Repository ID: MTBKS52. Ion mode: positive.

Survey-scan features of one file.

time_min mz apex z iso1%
7.59 313.242 6.5e1 - -
7.59 696.383 6.1e1 - -
7.59 596.290 5.6e1 - -
7.59 589.448 5.3e1 - -
7.59 151.113 5.2e1 - -
7.59 259.206 5.0e1 - -
7.59 1100.560 4.7e1 1 71
7.59 599.179 3.3e1 - -
7.59 1016.682 2.0e1 - -
7.59 131.089 1.5e1 - -
7.60 720.397 8.2e1 - -
7.60 362.290 6.4e1 - -
7.60 267.068 6.1e1 - -
7.60 481.313 5.8e1 - -
7.60 179.147 4.6e1 - -
7.60 297.240 4.6e1 - -
7.60 1068.595 3.2e1 - -
7.60 308.097 2.7e1 - -
7.60 675.454 2.3e1 - -
7.60 1095.548 1.8e1 - -
7.61 167.142 5.7e1 - -
7.61 171.105 5.6e1 - -
7.61 699.422 5.3e1 - -
7.61 125.101 2.5e1 - -
7.61 471.346 1.7e1 - -
7.61 111.082 1.6e1 - -
7.62 376.307 6.5e1 - -
7.62 150.138 3.5e1 - -
7.64 323.087 3.9e1 - -
7.64 158.005 1.7e1 - -
7.66 112.015 3.3e1 - -
7.68 601.317 2.9e1 1 62
7.68 239.068 2.6e1 - -
7.69 598.310 7.4e1 - -
7.69 600.303 4.4e1 - -
7.70 598.321 5.4e1 - -
7.70 467.268 3.2e1 - -
7.70 277.092 1.8e1 - -
7.70 121.099 4.9e1 - -
7.70 536.164 2.7e1 - -
